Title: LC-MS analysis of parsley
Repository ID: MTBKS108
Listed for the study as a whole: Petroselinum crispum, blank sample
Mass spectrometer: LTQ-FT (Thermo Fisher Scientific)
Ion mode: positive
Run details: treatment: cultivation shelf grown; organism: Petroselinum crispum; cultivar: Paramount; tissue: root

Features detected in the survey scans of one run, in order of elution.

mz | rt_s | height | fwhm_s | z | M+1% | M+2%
577.2388 | 3945 | 4.7e4 | 29 | 1 | 34 | -
504.2258 | 3947 | 3.7e4 | 18 | 1 | 28 | -
387.3367 | 3955 | 3.6e4 | 12 | 1 | 20 | -
451.2436 | 3958 | 2.9e4 | 21 | 1 | 22 | -
628.2893 | 3966 | 3.9e4 | 18 | 1 | 39 | -
670.3002 | 3966 | 3.1e4 | 18 | 1 | 29 | -
667.2382 | 3974 | 6.0e4 | 17 | 1 | 38 | 8
614.3079 | 3975 | 3.0e4 | 19 | - | - | -
596.2632 | 3989 | 6.9e4 | 20 | 1 | 26 | 6
716.3572 | 4001 | 6.7e4 | 29 | 1 | 42 | 8
614.2922 | 4001 | 3.0e4 | 36 | - | - | -
576.3792 | 4010 | 9.7e4 | 13 | 1 | 34 | 7
536.2422 | 4021 | 9.0e4 | 14 | 1 | 32 | 6
346.2374 | 4021 | 3.6e4 | 7 | 1 | 25 | -
318.3001 | 4023 | 6.0e4 | 14 | 1 | 17 | -
562.3636 | 4034 | 4.6e4 | 14 | 1 | 32 | -
596.2632 | 4036 | 1.1e5 | 20 | 1 | 28 | 5
637.3151 | 4051 | 3.7e4 | 14 | 1 | 18 | -
614.2981 | 4053 | 3.1e4 | 33 | - | - | -
691.1062 | 4057 | 2.9e4 | 27 | - | - | -
614.3063 | 4059 | 3.1e4 | 31 | - | - | -
1012.3462 | 4069 | 7.1e4 | 22 | 1 | 53 | 13
217.0495 | 4071 | 3.1e4 | 20 | 1 | 14 | -
361.2483 | 4072 | 5.3e4 | 17 | 1 | 22 | -
596.2633 | 4072 | 5.1e4 | 17 | 1 | 30 | 6
614.2870 | 4079 | 3.1e4 | 10 | - | - | -
592.3740 | 4081 | 7.3e4 | 14 | 1 | 42 | 8
593.2337 | 4082 | 8.0e4 | 21 | 1 | 33 | -
944.5214 | 4095 | 4.6e4 | 17 | 1 | 59 | 22
644.2489 | 4102 | 5.2e4 | 21 | 1 | 46 | 8
577.2941 | 4117 | 3.6e4 | 15 | 1 | 25 | -
583.2550 | 4119 | 4.5e4 | 17 | 1 | 30 | 7
564.2371 | 4125 | 4.8e4 | 17 | 1 | 26 | 6
403.2225 | 4127 | 5.2e4 | 18 | 1 | 24 | -
704.2972 | 4127 | 4.2e4 | 18 | 1 | 31 | 9
714.3418 | 4127 | 2.9e4 | 25 | 1 | 40 | -
608.2633 | 4139 | 4.5e4 | 15 | 1 | 31 | -
614.3158 | 4161 | 3.1e4 | 43 | - | - | -
714.3420 | 4174 | 3.3e4 | 18 | 1 | 36 | -
437.2644 | 4178 | 7.1e4 | 23 | 1 | 26 | -
548.2423 | 4184 | 5.3e4 | 15 | 1 | 33 | -
716.3581 | 4189 | 9.5e4 | 19 | 1 | 37 | 8
611.2813 | 4189 | 3.7e4 | 16 | 1 | 29 | -
654.3059 | 4193 | 6.2e4 | 16 | 1 | 34 | -
614.3254 | 4194 | 3.7e4 | 6 | - | - | -
552.8948 | 4194 | 3.2e4 | 8 | - | - | -
691.1167 | 4194 | 3.1e4 | 10 | - | - | -
812.4800 | 4196 | 5.4e4 | 18 | 1 | 45 | -
637.3155 | 4196 | 4.1e4 | 14 | 1 | 20 | -
725.2894 | 4199 | 6.3e4 | 18 | 1 | 36 | 10
691.0806 | 4199 | 2.9e4 | 17 | - | - | -
614.2935 | 4200 | 3.5e4 | 9 | - | - | -
648.2956 | 4200 | 3.4e4 | 15 | 1 | 40 | -
552.8728 | 4200 | 3.3e4 | 7 | - | - | -
552.8948 | 4206 | 3.7e4 | 15 | - | - | -
691.0877 | 4213 | 1.1e5 | 12 | - | - | -
502.6176 | 4213 | 7.5e4 | 8 | - | - | -
550.3396 | 4213 | 3.6e4 | 18 | - | - | -
475.2185 | 4213 | 3.4e4 | 10 | - | - | -
1099.9547 | 4213 | 3.2e4 | 15 | - | - | -
552.2913 | 4213 | 3.0e4 | 9 | - | - | -
394.9088 | 4216 | 7.6e4 | 17 | - | - | -
751.7714 | 4216 | 7.5e4 | 17 | - | - | -
546.3364 | 4216 | 7.1e4 | 17 | - | - | -
1343.8832 | 4216 | 7.0e4 | 20 | - | - | -
479.8517 | 4216 | 6.8e4 | 15 | - | - | -
960.9613 | 4216 | 5.6e4 | 18 | - | - | -
841.1262 | 4216 | 5.2e4 | 17 | - | - | -
957.1281 | 4216 | 5.0e4 | 17 | - | - | -
552.5103 | 4216 | 4.9e4 | 17 | - | - | -
450.7876 | 4216 | 4.6e4 | 17 | - | - | -
517.5943 | 4216 | 4.4e4 | 17 | - | - | -
1466.6842 | 4216 | 4.3e4 | 14 | 3 | 167 | -
449.9421 | 4216 | 4.1e4 | 14 | - | - | -
537.5758 | 4216 | 3.4e4 | 15 | - | - | -
553.0765 | 4216 | 3.3e4 | 17 | - | - | -
520.9656 | 4216 | 3.3e4 | 20 | - | - | -
487.2268 | 4216 | 2.9e4 | 17 | - | - | -
563.3925 | 4216 | 2.8e4 | 18 | - | - | -
394.8949 | 4217 | 1.3e5 | 6 | - | - | -
425.2713 | 4217 | 1.1e5 | 9 | - | - | -
518.0909 | 4217 | 1.1e5 | 17 | - | - | -
789.7920 | 4217 | 1.1e5 | 20 | - | - | -
1125.8714 | 4217 | 1.0e5 | 15 | - | - | -
368.5689 | 4217 | 1.0e5 | 9 | - | - | -
846.0706 | 4217 | 1.0e5 | 15 | - | - | -
518.8378 | 4217 | 1.0e5 | 18 | - | - | -
839.1658 | 4217 | 9.7e4 | 17 | - | - | -
519.5868 | 4217 | 9.4e4 | 15 | 2 | 47 | -
610.5683 | 4217 | 9.1e4 | 18 | - | - | -
615.7918 | 4217 | 8.4e4 | 15 | - | - | -
520.7146 | 4217 | 8.3e4 | 17 | - | - | -
481.7789 | 4217 | 8.0e4 | 18 | - | - | -
554.2332 | 4217 | 7.8e4 | 15 | - | - | -
483.0723 | 4217 | 7.7e4 | 15 | - | - | -
480.4923 | 4217 | 7.7e4 | 17 | - | - | -
560.7593 | 4217 | 7.6e4 | 17 | - | - | -
1353.9951 | 4217 | 7.4e4 | 12 | - | - | -
559.4518 | 4217 | 7.3e4 | 17 | - | - | -
963.5336 | 4217 | 7.2e4 | 17 | - | - | -
564.7190 | 4217 | 7.0e4 | 15 | - | - | -
561.6346 | 4217 | 6.9e4 | 15 | - | - | -
558.2835 | 4217 | 6.8e4 | 10 | - | - | -
516.2330 | 4217 | 6.5e4 | 17 | - | - | -
674.4835 | 4217 | 6.5e4 | 18 | - | - | -
539.5939 | 4217 | 6.4e4 | 14 | - | - | -
546.3511 | 4217 | 5.7e4 | 17 | - | - | -
554.2484 | 4217 | 5.5e4 | 15 | - | - | -
745.5423 | 4217 | 5.4e4 | 17 | - | - | -
1118.8715 | 4217 | 5.4e4 | 15 | - | - | -
451.0700 | 4217 | 5.3e4 | 15 | - | - | -
448.2610 | 4217 | 5.0e4 | 17 | - | - | -
1348.9147 | 4217 | 4.9e4 | 20 | - | - | -
516.7269 | 4217 | 4.8e4 | 15 | - | - | -
750.9872 | 4217 | 4.5e4 | 18 | - | - | -
670.7126 | 4217 | 4.5e4 | 11 | - | - | -
517.3463 | 4217 | 4.4e4 | 18 | 2 | 84 | -
749.4239 | 4217 | 4.3e4 | 18 | - | - | -
527.0740 | 4217 | 4.2e4 | 17 | - | - | -
542.4456 | 4217 | 4.2e4 | 14 | - | - | -
564.2762 | 4217 | 4.1e4 | 15 | - | - | -
448.5402 | 4217 | 3.9e4 | 23 | - | - | -
558.2532 | 4217 | 3.8e4 | 22 | 3 | 110 | -
220.5948 | 4217 | 3.8e4 | 17 | - | - | -
539.5698 | 4217 | 3.7e4 | 10 | - | - | -
565.6068 | 4217 | 3.6e4 | 17 | - | - | -
560.1769 | 4217 | 3.4e4 | 15 | - | - | -
449.3804 | 4217 | 3.4e4 | 20 | - | - | -
318.1865 | 4217 | 3.2e4 | 20 | - | - | -
539.5821 | 4217 | 3.0e4 | 18 | - | - | -
561.7807 | 4217 | 3.0e4 | 17 | - | - | -
550.3951 | 4219 | 1.2e5 | 12 | 1 | 22 | -
502.6047 | 4219 | 1.2e5 | 15 | - | - | -
613.6917 | 4219 | 1.0e5 | 18 | - | - | -
1105.6894 | 4219 | 8.8e4 | 14 | - | - | -
550.2167 | 4219 | 8.8e4 | 15 | - | - | -
391.2593 | 4219 | 8.4e4 | 10 | - | - | -
845.0771 | 4219 | 8.1e4 | 15 | - | - | -
1099.3919 | 4219 | 7.9e4 | 14 | 1 | 70 | -
450.5053 | 4219 | 7.9e4 | 15 | - | - | -
921.4182 | 4219 | 7.8e4 | 18 | - | - | -
671.9651 | 4219 | 7.7e4 | 17 | - | - | -
550.2994 | 4219 | 7.6e4 | 17 | 1 | 27 | 36
550.3067 | 4219 | 7.5e4 | 17 | 1 | 30 | -
554.2256 | 4219 | 7.1e4 | 10 | - | - | -
550.3249 | 4219 | 6.4e4 | 12 | 1 | 31 | -
1129.4052 | 4219 | 6.4e4 | 15 | - | - | -
368.5784 | 4219 | 6.1e4 | 20 | - | - | -
550.3176 | 4219 | 5.4e4 | 17 | 1 | 42 | -
243.1744 | 4219 | 5.1e4 | 14 | - | - | -
634.3176 | 4219 | 5.0e4 | 11 | - | - | -
840.1453 | 4219 | 5.0e4 | 18 | - | - | -
551.2837 | 4219 | 4.9e4 | 12 | - | - | -
480.8133 | 4219 | 4.7e4 | 17 | - | - | -
450.2234 | 4219 | 4.6e4 | 17 | - | - | -
550.3322 | 4219 | 4.4e4 | 15 | - | - | -
554.2173 | 4219 | 4.3e4 | 18 | - | - | -
480.1719 | 4219 | 4.3e4 | 20 | - | - | -
550.3577 | 4219 | 4.3e4 | 15 | - | - | -
550.3469 | 4219 | 3.8e4 | 17 | - | - | -
308.0914 | 4219 | 3.8e4 | 13 | - | - | -
542.4650 | 4219 | 3.7e4 | 15 | - | - | -
550.1745 | 4219 | 3.7e4 | 17 | - | - | -
550.3504 | 4219 | 3.5e4 | 14 | - | - | -
550.1684 | 4219 | 3.3e4 | 17 | - | - | -
539.6041 | 4219 | 3.2e4 | 20 | - | - | -
532.2482 | 4219 | 3.0e4 | 18 | - | - | -
551.2992 | 4219 | 2.9e4 | 12 | - | - | -
481.1348 | 4220 | 1.3e5 | 17 | - | - | -
1382.1236 | 4220 | 1.2e5 | 21 | - | - | -
550.1191 | 4220 | 1.1e5 | 15 | - | - | -
847.0661 | 4220 | 1.0e5 | 17 | - | - | -
563.8342 | 4220 | 1.0e5 | 18 | - | - | -
425.2868 | 4220 | 9.3e4 | 17 | - | - | -
483.7216 | 4220 | 8.2e4 | 17 | - | - | -
482.1015 | 4220 | 7.2e4 | 17 | - | - | -
519.9624 | 4220 | 6.9e4 | 18 | - | - | -
460.7232 | 4220 | 6.8e4 | 15 | - | - | -
520.3382 | 4220 | 6.5e4 | 15 | - | - | -
562.5123 | 4220 | 5.5e4 | 18 | - | - | -
1126.2468 | 4220 | 5.3e4 | 15 | - | - | -
559.8869 | 4220 | 4.3e4 | 17 | - | - | -
842.1112 | 4220 | 4.1e4 | 20 | - | - | -
611.6056 | 4220 | 4.1e4 | 20 | - | - | -
550.1942 | 4220 | 3.9e4 | 17 | - | - | -
546.3239 | 4220 | 3.9e4 | 15 | - | - | -
522.2261 | 4220 | 3.6e4 | 18 | - | - | -
550.3615 | 4220 | 3.3e4 | 18 | - | - | -
1127.4246 | 4220 | 3.0e4 | 18 | - | - | -
327.4774 | 4220 | 2.8e4 | 8 | - | - | -
966.1205 | 4222 | 8.3e4 | 18 | - | - | -
394.9021 | 4222 | 8.2e4 | 18 | - | - | -
368.5735 | 4222 | 5.7e4 | 15 | - | - | -
460.7169 | 4222 | 5.6e4 | 13 | - | - | -
548.0213 | 4222 | 5.2e4 | 15 | - | - | -
550.3431 | 4222 | 3.9e4 | 18 | - | - | -
403.2012 | 4222 | 3.8e4 | 12 | - | - | -
550.3841 | 4222 | 3.1e4 | 15 | - | - | -
394.8897 | 4222 | 2.8e4 | 15 | - | - | -
502.6222 | 4224 | 9.7e4 | 8 | - | - | -
